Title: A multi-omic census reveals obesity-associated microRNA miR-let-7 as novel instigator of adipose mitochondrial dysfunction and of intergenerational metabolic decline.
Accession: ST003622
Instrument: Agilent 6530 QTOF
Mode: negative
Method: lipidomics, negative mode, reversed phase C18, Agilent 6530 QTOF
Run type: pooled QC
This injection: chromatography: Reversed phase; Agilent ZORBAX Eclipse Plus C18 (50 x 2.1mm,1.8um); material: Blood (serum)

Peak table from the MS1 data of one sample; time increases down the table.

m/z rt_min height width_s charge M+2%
610.538 6.14 1.3e3 9 1 -
860.627 6.14 1.5e3 10 1 -
165.040 6.14 1.5e3 7 - -
202.034 6.14 1.2e3 8 - -
313.078 6.15 2.5e3 10 - -
219.007 6.15 1.4e3 12 - -
240.058 6.15 1.3e3 5 - -
421.155 6.15 1.1e3 9 - -
314.079 6.15 1.1e3 4 - -
702.542 6.16 2.5e3 10 1 -
269.087 6.16 1.9e3 10 - -
225.060 6.16 1.4e3 4 - -
796.602 6.16 1.3e3 4 1 -
925.655 6.17 2.3e3 10 - -
565.446 6.17 2.0e3 7 1 -
793.556 6.17 1.9e3 17 - -
309.175 6.17 1.8e3 4 - -
940.627 6.18 1.9e3 8 - -
241.215 6.18 1.8e3 50 - -
596.536 6.18 1.7e3 9 - -
817.588 6.18 1.1e3 3 - -
161.046 6.18 1.1e3 10 - -
703.547 6.19 1.3e3 9 - -
876.619 6.19 2.0e3 9 1 41
595.539 6.20 2.1e3 8 - -
906.627 6.20 2.1e3 10 - -
269.244 6.20 1.7e3 36 - -
335.220 6.20 1.2e3 8 - -
292.033 6.20 1.1e3 9 - -
1086.614 6.21 1.9e3 11 1 29
900.599 6.21 1.8e3 11 1 -
1004.611 6.22 2.3e3 10 1 -
822.584 6.22 2.0e3 11 1 -
171.130 6.22 1.4e3 4 - -
1092.630 6.23 2.9e3 12 1 -
209.003 6.23 1.8e3 20 - -
773.588 6.23 1.4e3 6 - -
212.099 6.23 1.2e3 19 - -
907.630 6.23 1.2e3 10 1 -
154.999 6.24 2.2e3 20 - -
203.027 6.24 1.6e3 15 - -
904.586 6.24 1.3e3 9 - -
234.975 6.24 1.6e3 11 - -
804.625 6.24 1.1e3 13 1 -
969.608 6.25 3.3e3 6 1 29
772.585 6.25 2.6e3 10 - -
283.031 6.25 2.2e3 39 - -
769.559 6.26 2.1e3 6 - -
1168.618 6.26 1.8e3 11 - -
852.614 6.26 1.4e3 7 1 -
824.571 6.26 1.3e3 6 - -
1033.678 6.26 1.3e3 8 - -
850.593 6.26 1.2e3 4 - -
951.672 6.27 3.3e3 9 - -
830.626 6.27 2.1e3 10 - -
288.009 6.27 1.8e3 6 - -
309.178 6.27 1.8e3 2 - -
463.374 6.27 1.7e3 16 - -
409.309 6.27 1.5e3 16 - -
195.086 6.27 1.5e3 5 - -
365.263 6.27 1.4e3 21 - -
952.652 6.28 2.9e3 6 1 -
382.375 6.29 2.4e3 19 - -
335.033 6.29 2.0e3 38 - -
389.290 6.29 1.6e3 5 - -
1174.636 6.29 1.4e3 13 1 -
667.512 6.29 1.1e3 19 - -
269.241 6.29 1.5e3 4 - -
365.031 6.29 1.2e3 43 - -
878.627 6.30 2.4e3 9 1 -
836.622 6.30 1.2e3 8 1 -
884.639 6.30 1.2e3 16 - -
253.030 6.31 2.1e3 66 - -
288.015 6.31 1.8e3 4 - -
880.642 6.31 1.4e3 35 - -
488.380 6.32 2.0e3 9 - -
217.122 6.32 1.9e3 10 - -
800.621 6.32 1.4e3 7 1 -
913.655 6.32 1.1e3 9 - -
219.004 6.33 1.2e3 9 - -
101.019 6.34 1.2e3 4 - -
792.595 6.35 2.3e3 4 1 29
791.595 6.35 2.0e3 8 - -
786.645 6.35 1.3e3 9 - -
824.640 6.36 1.6e3 8 - -
221.004 6.36 1.4e3 9 - -
1085.720 6.37 2.5e3 7 1 -
374.992 6.37 2.0e3 19 - -
227.200 6.37 1.7e3 44 - -
939.671 6.37 1.5e3 15 - -
247.169 6.37 1.4e3 6 - -
171.133 6.37 1.1e3 18 - -
113.070 6.38 2.1e3 6 - -
155.003 6.38 2.0e3 2 - -
859.651 6.38 1.6e3 6 - -
938.556 6.39 3.0e3 7 1 -
808.547 6.39 2.0e3 9 1 -
793.571 6.39 1.3e3 6 - -
277.183 6.40 2.6e3 122 - -
783.641 6.40 1.3e3 14 1 -
1020.553 6.41 2.3e3 7 1 -
862.623 6.41 1.8e3 6 - -
1102.561 6.41 1.2e3 8 - -
203.030 6.41 1.2e3 6 - -
291.197 6.42 2.7e3 39 - -
481.424 6.42 2.3e3 14 - -
900.664 6.42 1.7e3 19 1 -
202.031 6.42 1.3e3 7 - -
288.010 6.43 1.5e3 4 - -
423.140 6.43 1.5e3 10 - -
311.170 6.43 1.2e3 16 - -
915.574 6.43 1.6e3 5 - -
217.161 6.43 1.1e3 2 - -
810.562 6.44 3.0e3 7 1 -
996.554 6.44 2.2e3 7 1 -
195.084 6.44 1.7e3 10 - -
531.445 6.44 1.5e3 8 - -
886.544 6.44 1.3e3 5 - -
812.653 6.44 1.2e3 8 1 -
160.974 6.44 1.2e3 9 - -
307.025 6.44 1.1e3 15 - -
941.597 6.45 1.7e3 3 - -
221.000 6.45 1.5e3 12 - -
319.229 6.45 1.5e3 34 - -
320.999 6.45 1.2e3 11 - -
892.585 6.45 1.2e3 3 1 -
709.024 6.45 1.1e3 7 - -
305.214 6.46 2.9e3 88 - -
409.306 6.46 1.4e3 3 - -
852.631 6.46 1.3e3 9 1 -
382.011 6.46 1.2e3 36 - -
545.454 6.47 2.5e3 7 1 -
1022.572 6.47 2.4e3 8 1 -
422.130 6.47 2.1e3 31 - -
202.034 6.47 1.4e3 3 - -
325.180 6.47 1.1e3 20 - -
875.646 6.47 1.1e3 16 - -
940.582 6.48 2.9e3 4 1 -
1036.644 6.48 1.6e3 16 - -
227.198 6.48 1.6e3 6 - -
600.510 6.48 1.5e3 8 - -
197.048 6.48 2.3e3 84 - -
860.606 6.48 2.0e3 5 - -
869.636 6.48 1.9e3 3 - -
1118.660 6.48 1.2e3 14 - -
489.278 6.49 2.3e3 54 - -
223.137 6.49 2.1e3 9 - -
269.091 6.49 1.9e3 7 - -
917.575 6.49 1.4e3 9 1 -
1104.580 6.49 1.2e3 8 1 -
998.569 6.50 1.8e3 9 - -
225.010 6.50 1.6e3 8 - -
1037.646 6.50 1.1e3 15 - -
121.030 6.51 2.2e3 64 - -
955.646 6.51 2.2e3 14 - -
956.977 6.51 1.2e3 26 - -
219.005 6.51 1.1e3 3 - -
916.572 6.52 2.3e3 7 - -
311.166 6.52 1.3e3 11 - -
800.564 6.53 1.8e3 6 1 -
667.596 6.53 1.7e3 9 - -
861.633 6.53 1.6e3 6 - -
233.029 6.53 1.2e3 29 - -
755.583 6.53 1.2e3 5 - -
941.598 6.53 1.1e3 4 1 -
858.660 6.53 3.3e3 4 - -
529.459 6.54 2.3e3 42 - -
878.647 6.54 2.1e3 8 1 -
899.654 6.54 1.4e3 7 - -
430.155 6.54 1.4e3 44 - -
879.643 6.54 1.3e3 9 - -
113.070 6.55 2.5e3 17 - -
217.121 6.55 2.0e3 5 - -
101.004 6.55 1.8e3 5 - -
150.998 6.55 1.7e3 114 - -
563.468 6.55 1.4e3 5 - -
134.046 6.55 1.4e3 38 - -
482.149 6.55 1.3e3 46 - -
924.670 6.56 2.9e3 9 1 -
622.476 6.56 2.6e3 15 1 -
956.663 6.56 1.9e3 7 1 -
358.998 6.56 1.3e3 28 - -
1060.645 6.56 1.2e3 8 - -
770.570 6.56 1.1e3 6 - -
217.160 6.56 1.1e3 3 - -
862.636 6.57 1.7e3 10 1 -
423.139 6.57 1.4e3 12 - -
746.549 6.57 1.2e3 11 1 -
860.630 6.58 2.7e3 7 - -
422.130 6.58 2.4e3 16 - -
202.029 6.58 1.2e3 11 - -
978.644 6.58 2.1e3 8 1 -
802.573 6.58 1.4e3 4 - -
221.152 6.58 1.1e3 13 - -
234.972 6.58 1.1e3 4 - -
397.224 6.58 1.1e3 21 - -
340.124 6.59 1.9e3 66 - -
401.139 6.59 1.3e3 10 - -
581.429 6.60 2.2e3 7 - -
899.653 6.60 1.7e3 18 - -
1004.664 6.60 1.4e3 9 1 -
1173.689 6.61 1.7e3 6 1 -
1085.669 6.61 1.5e3 8 1 -
202.032 6.61 1.3e3 5 - -
1091.685 6.62 2.2e3 9 1 -
283.034 6.62 1.9e3 8 - -
925.669 6.62 1.4e3 9 - -
297.081 6.62 1.4e3 26 - -
321.004 6.62 1.3e3 13 - -
531.441 6.62 1.2e3 8 - -
771.634 6.63 2.4e3 10 1 -
1167.670 6.63 1.5e3 7 1 -
475.210 6.63 1.4e3 37 - -
852.654 6.63 1.1e3 4 1 -
311.170 6.63 1.1e3 6 - -
869.647 6.63 2.1e3 12 - -
1003.662 6.63 1.9e3 10 - -
821.625 6.63 1.7e3 10 1 68
409.308 6.63 1.4e3 114 - -
155.028 6.63 1.2e3 14 - -
607.482 6.64 2.5e3 7 - -
294.178 6.64 1.6e3 18 - -
704.556 6.64 1.2e3 10 1 -
723.526 6.64 1.2e3 6 - -
400.145 6.65 3.0e3 65 - -
223.139 6.65 2.0e3 9 - -
154.999 6.65 1.9e3 17 - -
195.084 6.65 1.3e3 7 - -
719.527 6.65 1.1e3 11 - -
890.685 6.66 1.7e3 13 - -
449.000 6.66 1.2e3 14 - -
283.032 6.67 2.1e3 18 - -
888.663 6.67 1.3e3 8 - -
1037.691 6.67 1.2e3 3 - -
837.633 6.67 1.2e3 7 - -
860.671 6.67 3.3e3 5 1 -
313.079 6.67 2.3e3 7 - -
832.643 6.67 1.9e3 11 - -
859.664 6.67 1.4e3 15 - -
805.613 6.67 1.3e3 12 - -
341.110 6.68 2.8e3 35 - -
926.668 6.68 1.3e3 10 - -
942.683 6.69 2.7e3 6 1 -
914.657 6.69 2.6e3 9 1 -
836.634 6.69 2.2e3 8 - -
1029.680 6.69 2.2e3 8 1 32
915.656 6.69 1.9e3 5 - -
850.643 6.69 1.7e3 10 1 -
1200.706 6.69 1.2e3 11 1 -
325.181 6.69 1.2e3 26 - -
804.611 6.70 2.4e3 10 - -
699.521 6.70 1.5e3 8 - -
1193.685 6.70 1.4e3 8 1 -
956.688 6.70 1.3e3 6 - -
930.661 6.70 1.3e3 9 1 -
873.022 6.70 1.2e3 77 - -
838.636 6.70 1.2e3 7 - -
171.133 6.70 1.1e3 12 - -
797.652 6.71 3.1e3 7 - -
1117.699 6.71 2.6e3 11 1 37
754.579 6.71 1.8e3 14 1 -
134.045 6.71 1.3e3 24 - -
849.644 6.72 3.1e3 9 - -
209.003 6.72 2.0e3 48 - -
179.055 6.72 2.0e3 69 - -
288.014 6.72 1.6e3 3 - -
447.033 6.72 1.2e3 34 - -
1111.681 6.72 1.6e3 10 - -
1281.702 6.72 1.2e3 7 - -
490.279 6.72 1.1e3 32 - -
221.006 6.72 1.1e3 7 - -
799.649 6.73 3.0e3 7 - -
626.567 6.73 2.9e3 8 - -
269.090 6.73 2.0e3 18 - -
1199.703 6.73 1.7e3 9 - -
217.161 6.73 1.2e3 6 - -
319.227 6.73 1.2e3 8 - -
889.674 6.73 1.1e3 13 - -
936.673 6.74 2.2e3 7 - -
466.309 6.74 1.3e3 18 - -
422.132 6.75 2.7e3 18 - -
886.693 6.75 2.4e3 8 - -
940.670 6.75 2.2e3 8 1 -
968.700 6.75 2.0e3 8 1 57
916.700 6.75 1.8e3 6 1 -
868.625 6.75 1.6e3 11 - -
884.670 6.75 1.4e3 8 1 -
1112.686 6.75 1.2e3 10 - -
269.241 6.75 1.1e3 3 - -
138.019 6.76 1.6e3 59 - -
627.570 6.76 1.3e3 7 - -
700.593 6.76 1.3e3 7 - -
862.653 6.77 3.1e3 8 1 53
908.656 6.77 2.8e3 7 1 -
914.675 6.77 1.1e3 4 - -
840.640 6.77 1.4e3 4 - -
887.693 6.78 1.3e3 7 - -
417.034 6.78 1.2e3 37 - -
810.562 6.78 1.1e3 4 - -
610.576 6.79 2.9e3 6 1 -
335.032 6.79 1.6e3 38 - -
358.996 6.79 1.5e3 18 - -
724.569 6.80 2.4e3 7 1 -
225.007 6.80 1.8e3 7 - -
646.551 6.80 1.4e3 7 1 -
790.573 6.80 1.2e3 11 - -
666.602 6.81 1.8e3 12 1 -
223.135 6.82 1.7e3 4 - -
640.582 6.82 1.2e3 15 - -
197.962 6.82 1.5e3 14 - -
401.134 6.82 1.4e3 12 - -
155.003 6.83 1.8e3 12 - -
174.001 6.83 1.8e3 43 - -
912.669 6.83 1.1e3 7 - -
499.171 6.84 2.0e3 52 1 -
477.390 6.84 1.4e3 14 - -
676.585 6.85 3.0e3 6 1 -
155.000 6.85 2.1e3 13 - -
812.579 6.85 1.7e3 9 1 -
766.572 6.85 1.3e3 9 1 -
421.155 6.86 2.4e3 12 - -
376.100 6.86 2.1e3 20 - -
875.659 6.87 3.0e3 10 1 -
638.572 6.87 2.1e3 7 1 -
401.139 6.87 1.2e3 5 - -
696.598 6.87 2.0e3 6 - -
423.144 6.87 1.4e3 15 - -
113.070 6.88 2.8e3 17 - -
448.998 6.88 1.5e3 17 - -
464.014 6.88 1.3e3 53 - -
362.980 6.88 1.1e3 19 - -
695.536 6.89 2.5e3 10 - -
203.029 6.89 1.7e3 38 - -
179.053 6.89 1.6e3 4 - -
160.060 6.89 1.2e3 39 - -
623.570 6.90 2.7e3 7 1 -
489.280 6.91 2.2e3 135 - -
337.230 6.91 1.7e3 18 - -
311.167 6.91 1.5e3 13 - -
171.097 6.91 1.2e3 4 - -
221.000 6.92 1.5e3 14 - -
134.047 6.92 1.4e3 7 - -
750.587 6.92 1.2e3 5 - -
101.000 6.92 1.9e3 38 - -
321.002 6.93 1.4e3 30 - -
636.585 6.93 1.2e3 5 1 -
956.667 6.94 1.5e3 11 - -
195.083 6.94 1.2e3 10 - -
101.004 6.95 1.7e3 4 - -
269.245 6.95 1.4e3 22 - -
202.028 6.96 1.3e3 13 - -
580.394 6.96 2.6e3 17 1 -
223.141 6.96 1.8e3 12 - -
664.584 6.96 1.1e3 11 1 -
906.668 6.97 1.6e3 8 1 -
956.694 6.97 1.5e3 5 - -
858.662 6.98 2.5e3 9 - -
910.661 6.98 2.3e3 8 1 -
1023.695 6.98 1.2e3 9 1 -
1006.680 6.99 1.5e3 7 1 -
203.101 6.99 1.2e3 17 - -
1173.759 7.00 2.7e3 7 1 -
941.688 7.00 2.5e3 10 - -
783.967 7.00 1.7e3 6 - -
873.013 7.00 1.3e3 7 - -
121.033 7.00 1.1e3 4 - -
940.652 7.01 1.5e3 10 - -
946.653 7.01 1.5e3 8 1 -
352.216 7.01 1.1e3 5 - -
841.633 7.01 2.3e3 9 - -
900.666 7.01 2.2e3 2 1 -
288.013 7.01 1.8e3 8 - -
850.651 7.01 1.6e3 10 1 51
911.673 7.01 1.5e3 7 - -
822.631 7.02 2.0e3 8 - -
882.659 7.02 1.8e3 15 - -
234.974 7.02 1.5e3 22 - -
900.687 7.05 2.7e3 7 - -
811.674 7.06 2.1e3 8 - -
217.121 7.06 2.3e3 12 - -
936.673 7.06 1.4e3 8 - -
883.662 7.06 1.3e3 13 1 -
972.672 7.06 1.2e3 6 - -
280.981 7.06 1.2e3 7 - -
422.140 7.07 1.2e3 3 - -
233.028 7.08 1.9e3 25 - -
867.649 7.08 1.5e3 7 - -
160.974 7.08 1.3e3 19 - -
812.662 7.09 2.7e3 7 - -
983.010 7.09 1.6e3 55 - -
656.883 7.09 1.2e3 5 - -
653.491 7.09 1.2e3 8 - -
240.097 7.09 1.1e3 9 - -
202.035 7.09 1.1e3 5 - -
884.579 7.10 1.8e3 7 1 -
721.542 7.11 2.0e3 9 1 -
155.004 7.11 1.9e3 3 - -
701.525 7.11 1.4e3 5 - -
677.524 7.11 1.4e3 8 - -
159.076 7.11 1.2e3 4 - -
